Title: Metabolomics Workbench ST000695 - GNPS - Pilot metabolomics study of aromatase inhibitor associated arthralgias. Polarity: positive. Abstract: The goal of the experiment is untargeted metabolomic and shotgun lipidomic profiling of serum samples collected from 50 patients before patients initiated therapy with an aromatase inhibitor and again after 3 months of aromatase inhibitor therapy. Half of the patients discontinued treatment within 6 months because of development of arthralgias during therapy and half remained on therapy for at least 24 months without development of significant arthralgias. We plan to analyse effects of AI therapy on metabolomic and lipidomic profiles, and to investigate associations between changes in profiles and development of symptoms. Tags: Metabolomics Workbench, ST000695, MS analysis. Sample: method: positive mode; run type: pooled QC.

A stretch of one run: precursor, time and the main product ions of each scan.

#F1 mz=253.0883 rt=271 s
STRONG: [59.0629 116.9680 195.0345]
WEAK: [88.9385 114.9506 134.9787 253.0873]

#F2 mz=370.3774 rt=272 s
STRONG: [59.0637 324.3250 325.2913 325.3246]
WEAK: [135.1121 296.3045 325.2712 353.1920 353.2000 353.2849 353.3359]

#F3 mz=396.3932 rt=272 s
STRONG: [59.0631 149.0233 396.3927]
WEAK: [101.0588 379.2053]

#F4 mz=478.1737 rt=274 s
STRONG: [207.0339 223.0631 265.0223 266.9969 281.0528 297.0852 355.0668 371.0979 428.3616]
WEAK: [73.0461 191.0016 221.0817 299.0595 299.0767 425.3356 478.1788]

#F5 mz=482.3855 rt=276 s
STRONG: [133.0650 133.0866 177.0905 283.1514 283.1738 437.3507 465.3574]
WEAK: [89.0611 149.0265 177.1132 195.0394 225.0778 273.9796 360.3027 422.1927 422.3377 441.2952]

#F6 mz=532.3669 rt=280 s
STRONG: [195.0354]
WEAK: [116.9679 134.9791 532.3722]

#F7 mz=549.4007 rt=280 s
STRONG: [549.4081]
WEAK: [59.0645 105.0770 115.0548 119.0830 133.1031 143.0804 145.0998 147.0781 175.1528 223.1406 265.1059 266.1168 345.2594 373.8715 428.3582 467.2452 487.2633 532.2773 532.3835 532.4210]

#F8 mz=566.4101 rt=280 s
STRONG: [428.2995 566.4062]
WEAK: [93.0751 119.0845 131.0803 133.0647 133.1046 145.1023 195.0359 196.0404 228.1907 278.2494 307.2069 329.0203 353.2456 372.0516 372.0680 399.3000 506.3269 548.3470 549.4648 549.4895]

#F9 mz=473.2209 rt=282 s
STRONG: [417.1577 473.2196]
WEAK: [147.0203 147.1167 165.0306 210.9905 229.0020 305.0323 335.1751 361.0944 361.1914]

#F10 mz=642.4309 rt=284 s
STRONG: [385.2923 487.3436 505.3504 625.3282 625.4089 642.4355]
WEAK: [105.0722 119.0848 129.0532 239.2349 357.2521 369.2246 487.3229 503.3445 512.2003 625.4575]

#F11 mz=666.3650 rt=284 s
STRONG: [621.3086 666.3663]
WEAK: [433.1554 453.1233 509.1826 565.2457]

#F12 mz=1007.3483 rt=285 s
STRONG: [895.2272 951.3029 1007.3536]
WEAK: [173.1379 227.1837 315.0551 479.0755 621.3111 621.3259 622.2972 895.2022 951.2384 977.0626]

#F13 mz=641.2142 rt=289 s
STRONG: [624.3170]
WEAK: [455.1277 456.1284 510.1865 511.1904 512.1919 567.2530 568.2554 623.3144]

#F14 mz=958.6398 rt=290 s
STRONG: [621.3074 958.6398]
WEAK: [335.1796 338.3398 509.1816 565.2443]

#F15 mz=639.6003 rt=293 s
STRONG: [509.1839 510.1869 566.2495 622.3098]
WEAK: [223.0519 224.0551 271.2055 272.2092 279.1146 280.1180 335.1770 336.1807 453.1219 454.1257 565.2466 620.3157 621.3088]

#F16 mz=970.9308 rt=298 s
STRONG: [509.1831 621.3074 638.3322 683.2305]
WEAK: [271.2028 279.1146 333.2958 335.1771 350.3334 397.0556 453.1215 565.2452 622.3039 776.5814 970.9339]

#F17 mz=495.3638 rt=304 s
STRONG: [153.0530 419.3455 495.3610]
WEAK: [59.0628 125.0645 419.3918]

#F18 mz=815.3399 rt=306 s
STRONG: [195.0361 219.1749 815.3407]
WEAK: [116.9666 163.1130 184.0727 602.3361 630.3133 658.3859 686.3538 686.3812 798.4937 798.5112]

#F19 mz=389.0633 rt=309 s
STRONG: [116.9683 195.0362 371.0529]
WEAK: [134.9785 389.0609]

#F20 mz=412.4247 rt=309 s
STRONG: [59.0631 232.9842 352.0328 395.2634 395.3500 395.3867 412.4223]
WEAK: [87.0461 117.0928 175.1323 195.0353 203.1263 217.0136 218.0212 285.3054 293.0075 310.9872 359.3257 367.2701 367.3814 395.2293 395.3022]

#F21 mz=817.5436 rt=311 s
STRONG: [219.1747 632.3303 688.3937 744.4578 817.5436]
WEAK: [163.1123 179.1057 195.0364 364.1870 470.2244 503.2892 526.2881 576.2672 582.3380 638.4557 697.5283 713.4957 731.5052 755.4904 757.5344 759.5710 800.5162]

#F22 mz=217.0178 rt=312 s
STRONG: [217.0178]
WEAK: [55.0548 55.0632 83.0517 98.9744 101.0577 111.0443 113.0557 113.0685 114.9128 115.9615 116.9460 127.0742 133.9757 137.0587 155.0718 157.9769 173.0809 175.9847 175.9972 199.1075]

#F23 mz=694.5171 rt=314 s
STRONG: [694.5148]
WEAK: [184.0743 448.7879 458.4169 474.4721 492.4733 579.5280 664.9823 675.5234]

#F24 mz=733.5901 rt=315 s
STRONG: [184.0735 675.5396 733.5884]

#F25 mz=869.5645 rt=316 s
STRONG: [184.0738 675.5370 869.5646]

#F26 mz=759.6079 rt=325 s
STRONG: [184.0729 701.5541]

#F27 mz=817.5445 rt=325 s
STRONG: [219.1744 346.1747 564.3383 632.3297 688.3876 782.5015 817.5366]
WEAK: [179.1071 195.0353 217.1588 260.1630 508.2758 521.2636 526.2886 576.2651 675.1021 720.5280 744.4537 757.4778 759.5698 772.5240 800.5278]

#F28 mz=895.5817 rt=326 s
STRONG: [184.0731 701.5541 895.5767]

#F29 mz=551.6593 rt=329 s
STRONG: [59.0636 551.6607]
WEAK: [200.1374 239.1540 469.3246 510.3061]

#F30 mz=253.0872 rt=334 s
STRONG: [59.0637 116.9688 195.0369]
WEAK: [114.9534 134.9790 152.9903 253.0910]

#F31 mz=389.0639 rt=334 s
STRONG: [116.9682 195.0360 371.0534]
WEAK: [134.9784 329.0071 389.0632]

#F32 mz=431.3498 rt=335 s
STRONG: [116.9677 151.0758 165.0906 166.0933 167.0722 195.0362 207.1020 237.0850 413.3662]
WEAK: [137.0586 164.1164 167.1008 175.1075 177.0937 177.1189 178.0966 187.1153 189.0948 205.1208 206.1270 305.2377 403.3595]

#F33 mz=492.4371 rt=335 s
STRONG: [363.1722 419.2370 429.3722 447.3454 475.2912 492.4358]
WEAK: [71.0885 163.1129 165.0960 219.1357 251.0421 251.0484 289.1856 307.1049 307.1146 419.2162]

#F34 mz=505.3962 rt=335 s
STRONG: [59.0633 505.3985]
WEAK: [311.2327 408.3402 470.3671]

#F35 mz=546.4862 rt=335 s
STRONG: [100.1140 449.3583 546.4881]
WEAK: [55.0649 83.0893 399.2693]

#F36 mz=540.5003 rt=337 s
STRONG: [195.0368 327.1993 523.4237 540.5031]
WEAK: [59.0596 59.0658]

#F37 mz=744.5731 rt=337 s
STRONG: [184.0731 185.0786 310.3139 337.2747 529.4872 561.4904 640.3188 653.4600 684.4783 685.4940 685.5255 711.5382 712.5266]
WEAK: [262.2513 640.2813]

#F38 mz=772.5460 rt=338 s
STRONG: [184.0721 772.5408]
WEAK: [529.4645 653.4528 711.5417 712.5024 712.5378 713.4612 714.5209 755.5096]

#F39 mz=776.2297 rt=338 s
STRONG: [184.0737 355.0697 371.1009 429.0878 503.1082 593.4507 717.4348 717.4609 776.2304]
WEAK: [185.0737 223.0617 266.9972 281.0493 297.0782 429.0760 445.1207 489.2246 730.5144 741.1744 741.2010 754.5462 774.0503]

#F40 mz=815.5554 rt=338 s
STRONG: [184.0726 195.0360 219.1732 233.1883 362.1732 757.5485 798.5021 815.5609]
WEAK: [116.9701 203.1437 524.2943 609.2875 754.5187 756.4428 756.5368 757.4990 757.5798 780.5544 798.5380]

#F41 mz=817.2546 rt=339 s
STRONG: [179.1057 219.1716 688.3967 800.5275 817.2532]
WEAK: [59.0640 59.0780 163.1203 184.0705 195.0332 233.1968 318.1722 470.2232 470.2562 547.2699 744.4614 758.4606 759.5668 759.5960 787.5037 800.5657]

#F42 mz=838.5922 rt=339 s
STRONG: [780.5486 838.5953]
WEAK: [184.0727 644.3105]

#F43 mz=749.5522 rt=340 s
STRONG: [690.4767 749.5477]
WEAK: [184.0715 185.0758 371.0567 566.4877 691.5673]

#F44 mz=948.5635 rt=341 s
STRONG: [754.5328 948.5606]
WEAK: [184.0727 219.1752]

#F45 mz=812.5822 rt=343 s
STRONG: [754.5316 812.5889]
WEAK: [184.0727 219.1743]

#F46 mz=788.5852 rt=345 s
STRONG: [730.5338 788.5835]
WEAK: [184.0737 594.4797]

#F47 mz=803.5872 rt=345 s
STRONG: [219.1743 220.1776 221.1804 786.5284]
WEAK: [203.1431 730.4630]

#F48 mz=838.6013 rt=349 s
STRONG: [780.5473 838.6000]
WEAK: [184.0726]

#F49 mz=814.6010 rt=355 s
STRONG: [756.5500 814.5994]
WEAK: [184.0731]

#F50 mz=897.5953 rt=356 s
STRONG: [184.0732 703.5714 897.5952]

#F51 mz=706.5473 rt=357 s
STRONG: [184.0727 185.0758 186.0775]
WEAK: [124.9994 187.0806 688.5723]

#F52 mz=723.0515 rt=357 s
STRONG: [723.0487]
WEAK: [184.0745 463.2930 502.4917 503.4905 520.5062 520.5173 521.5134 652.4453 682.4599 683.4586 693.4846 693.5020 693.5136 703.5728 720.7240]

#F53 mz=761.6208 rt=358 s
STRONG: [184.0730 703.5705]
WEAK: [761.6218]

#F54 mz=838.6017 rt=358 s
STRONG: [780.5493]
WEAK: [184.0732 838.5998]

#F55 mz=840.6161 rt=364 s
STRONG: [782.5651 840.6116]
WEAK: [184.0739]

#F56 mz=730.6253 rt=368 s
STRONG: [184.0738 185.0769]
WEAK: [125.0003 712.5807]

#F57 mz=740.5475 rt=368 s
STRONG: [599.5002 740.5449]
WEAK: [184.0740 557.5129 681.5121 729.5826]

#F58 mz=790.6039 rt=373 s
STRONG: [184.0735 732.5485]
WEAK: [369.3523 404.3885 756.5457 757.5482]

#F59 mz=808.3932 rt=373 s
STRONG: [184.0734 185.0767]
WEAK: [125.0001 186.0779 805.9709]

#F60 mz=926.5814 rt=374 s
STRONG: [732.5471 926.5739]
WEAK: [184.0735]
